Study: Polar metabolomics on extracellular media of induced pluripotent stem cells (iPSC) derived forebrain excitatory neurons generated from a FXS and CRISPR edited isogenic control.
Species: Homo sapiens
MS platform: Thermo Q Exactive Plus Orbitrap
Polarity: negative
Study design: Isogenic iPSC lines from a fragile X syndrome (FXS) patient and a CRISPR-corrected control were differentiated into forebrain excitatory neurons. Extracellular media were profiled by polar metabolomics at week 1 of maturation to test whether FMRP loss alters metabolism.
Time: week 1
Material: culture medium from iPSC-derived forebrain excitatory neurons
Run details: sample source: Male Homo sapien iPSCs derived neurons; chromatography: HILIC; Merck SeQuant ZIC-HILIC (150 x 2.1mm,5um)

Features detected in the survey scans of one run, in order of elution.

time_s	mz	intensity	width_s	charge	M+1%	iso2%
239	259.055	5.2e4	20	-	-	-
239	173.065	5.1e4	10	-	-	-
239	124.014	4.2e4	13	-	-	-
239	84.044	4.2e4	9	-	-	-
239	150.041	4.0e4	13	-	-	-
239	164.057	3.8e4	13	-	-	-
239	188.939	3.7e4	9	-	-	-
239	83.032	3.6e4	10	-	-	-
239	168.077	3.5e4	6	-	-	-
241	198.041	4.3e4	6	-	-	-
241	139.061	4.0e4	6	-	-	-
241	188.065	4.0e4	9	-	-	-
241	155.070	3.9e4	6	-	-	-
241	112.998	3.5e4	6	-	-	-
242	136.990	8.1e4	20	-	-	-
242	107.038	8.0e4	9	-	-	-
242	151.039	4.0e4	10	-	-	-
243	120.032	4.7e4	10	-	-	-
243	171.030	4.7e4	9	-	-	-
243	153.066	3.8e4	10	-	-	-
243	158.081	3.5e4	9	-	-	-
245	157.086	3.8e4	7	-	-	-
245	107.060	3.5e4	6	-	-	-
246	162.959	1.3e5	78	-	-	-
246	122.966	5.2e4	72	-	-	-
246	165.018	5.1e4	7	-	-	-
246	147.075	4.2e4	7	-	-	-
246	251.069	3.7e4	4	-	-	-
246	173.057	3.2e4	13	-	-	-
248	126.055	6.4e4	39	-	-	-
248	113.023	5.8e4	80	-	-	-
248	80.010	3.4e4	15	-	-	-
249	187.073	1.2e5	97	-	-	-
249	168.041	6.2e4	41	-	-	-
249	174.086	4.7e4	9	-	-	-
249	257.079	4.5e4	17	-	-	-
249	167.045	4.4e4	13	-	-	-
249	154.025	4.0e4	6	-	-	-
249	269.079	3.3e4	4	-	-	-
251	117.020	2.5e5	13	-	-	-
251	191.057	2.0e5	102	-	-	-
251	162.030	1.6e5	187	-	-	-
251	205.073	1.5e5	181	-	-	-
251	140.045	1.3e5	16	-	-	-
251	118.004	1.1e5	92	-	-	-
251	189.041	1.0e5	22	-	-	-
251	84.019	9.5e4	20	-	-	-
251	76.987	8.9e4	9	-	-	-
251	146.046	8.9e4	17	-	-	-
251	100.998	8.7e4	12	-	-	-
251	174.041	8.3e4	45	-	-	-
251	141.066	8.2e4	32	-	-	-
251	219.088	7.6e4	25	-	-	-
251	73.016	7.5e4	12	-	-	-
251	199.081	7.3e4	30	-	-	-
251	116.034	7.3e4	46	-	-	-
251	126.030	7.0e4	12	-	-	-
251	124.014	6.8e4	12	-	-	-
251	207.088	6.8e4	68	-	-	-
251	72.992	6.8e4	12	-	-	-
251	136.998	6.7e4	77	-	-	-
251	312.011	6.6e4	59	-	-	-
251	187.098	6.6e4	27	-	-	-
251	188.082	6.3e4	19	-	-	-
251	162.041	6.0e4	26	-	-	-
251	186.041	6.0e4	25	-	-	-
251	215.104	6.0e4	49	-	-	-
251	175.025	5.9e4	46	-	-	-
251	217.084	5.9e4	22	-	-	-
251	152.082	5.8e4	15	-	-	-
251	139.061	5.7e4	13	-	-	-
251	127.014	5.6e4	7	-	-	-
251	141.020	5.6e4	22	-	-	-
251	84.044	5.5e4	33	-	-	-
251	179.093	5.4e4	16	-	-	-
251	192.077	5.4e4	15	-	-	-
251	103.998	5.4e4	39	-	-	-
251	112.003	5.2e4	16	-	-	-
251	168.077	5.1e4	16	-	-	-
251	204.052	5.0e4	9	-	-	-
251	190.081	4.8e4	16	-	-	-
251	99.055	4.8e4	10	-	-	-
251	112.014	4.6e4	9	-	-	-
251	186.067	4.5e4	20	-	-	-
251	85.003	4.2e4	6	-	-	-
251	211.081	4.0e4	10	-	-	-
251	221.068	3.8e4	10	-	-	-
252	172.070	1.3e5	52	-	-	-
252	106.036	9.3e4	25	-	-	-
252	96.044	7.4e4	23	-	-	-
252	151.070	6.3e4	62	-	-	-
252	176.093	6.2e4	16	-	-	-
252	148.070	6.1e4	30	-	-	-
252	214.109	6.0e4	54	-	-	-
252	208.062	5.9e4	39	-	-	-
252	149.071	5.7e4	17	-	-	-
252	199.098	5.6e4	23	-	-	-
252	160.087	5.2e4	15	-	-	-
252	192.088	4.7e4	19	-	-	-
252	245.116	4.6e4	7	-	-	-
252	124.059	4.5e4	23	-	-	-
252	129.045	4.4e4	13	-	-	-
252	163.025	4.1e4	15	-	-	-
252	214.092	4.1e4	12	-	-	-
252	125.054	4.0e4	7	-	-	-
252	353.049	5.8e4	6	-	-	-
254	107.060	5.1e4	6	-	-	-
254	198.041	4.6e4	23	-	-	-
254	171.030	4.5e4	9	-	-	-
254	192.041	4.5e4	13	-	-	-
254	206.068	4.3e4	12	-	-	-
254	184.097	4.3e4	29	-	-	-
254	251.097	4.2e4	32	-	-	-
254	143.070	4.2e4	41	-	-	-
255	100.984	7.0e4	91	-	-	-
255	125.071	5.7e4	12	-	-	-
255	216.052	5.7e4	38	-	-	-
255	194.905	5.2e4	56	-	-	-
256	103.039	7.5e4	25	-	-	-
256	106.043	5.5e4	13	-	-	-
256	74.992	3.4e4	6	-	-	-
258	168.049	7.0e4	87	-	-	-
258	151.039	4.0e4	29	-	-	-
259	228.932	9.9e4	77	-	-	-
259	205.092	4.7e4	13	-	-	-
259	140.071	4.0e4	7	-	-	-
261	206.046	9.9e4	85	-	-	-
261	140.107	4.3e4	9	-	-	-
261	260.094	4.1e4	20	1	11	-
261	154.946	4.0e4	6	-	-	-
261	468.129	2.1e5	3	1	21	-
262	93.977	1.4e5	14	-	-	-
262	100.998	7.9e4	13	-	-	-
262	170.071	5.9e4	7	-	-	-
262	163.069	4.9e4	25	-	-	-
262	127.014	4.8e4	13	-	-	-
262	139.061	4.5e4	12	-	-	-
262	107.060	4.3e4	9	-	-	-
262	211.081	3.7e4	16	-	-	-
262	166.025	3.6e4	6	-	-	-
264	189.089	7.8e4	16	-	-	-
264	178.072	7.6e4	9	-	-	-
264	162.041	6.6e4	12	-	-	-
264	109.051	5.9e4	12	-	-	-
264	217.084	5.5e4	22	-	-	-
264	176.065	5.3e4	38	-	-	-
264	145.059	5.2e4	6	-	-	-
264	206.068	4.6e4	9	-	-	-
264	190.081	4.4e4	10	-	-	-
264	174.030	4.3e4	20	-	-	-
264	171.030	4.1e4	7	-	-	-
264	151.014	3.9e4	25	-	-	-
264	228.100	3.6e4	7	-	-	-
264	194.056	3.3e4	10	-	-	-
265	134.894	5.7e4	29	-	-	-
265	76.987	5.3e4	10	-	-	-
265	170.081	4.4e4	25	-	-	-
265	124.039	4.1e4	26	-	-	-
267	110.975	2.0e5	13	-	-	-
267	110.071	5.3e4	6	-	-	-
267	94.037	4.8e4	52	-	-	-
267	115.058	4.7e4	20	-	-	-
267	182.056	4.5e4	25	-	-	-
267	147.075	4.1e4	7	-	-	-
267	129.045	3.7e4	9	-	-	-
267	174.086	3.6e4	7	-	-	-
267	281.108	1.3e5	38	-	-	-
268	400.112	1.5e5	28	1	16	-
268	156.066	4.5e4	10	-	-	-
268	256.120	4.4e4	38	-	-	-
268	137.939	3.9e4	26	-	-	-
268	186.066	3.8e4	9	-	-	-
268	468.129	1.9e5	4	1	21	-
270	198.088	5.8e4	20	-	-	-
270	220.059	4.5e4	16	-	-	-
270	117.054	3.8e4	12	-	-	-
271	124.014	4.8e4	6	-	-	-
271	163.050	4.3e4	22	-	-	-
271	167.107	3.4e4	10	-	-	-
271	249.055	3.2e4	14	-	-	-
272	107.037	1.5e5	12	-	-	-
272	92.013	4.0e4	7	-	-	-
272	259.120	3.7e4	17	-	-	-
273	240.085	5.4e4	13	-	-	-
274	303.081	4.9e4	16	-	-	-
274	262.067	4.4e4	12	-	-	-
274	188.046	4.0e4	9	-	-	-
274	112.014	3.2e4	6	-	-	-
277	117.020	1.5e5	6	-	-	-
277	175.025	4.3e4	12	-	-	-
277	281.100	4.1e4	9	-	-	-
277	133.991	3.3e4	7	-	-	-
278	243.081	1.1e5	20	-	-	-
278	96.976	4.1e4	10	-	-	-
278	146.081	3.4e4	7	-	-	-
278	156.942	3.2e4	9	-	-	-
280	73.028	1.6e5	40	-	-	-
281	112.050	7.0e4	92	-	-	-
281	180.041	6.9e4	54	-	-	-
281	141.029	6.8e4	33	-	-	-
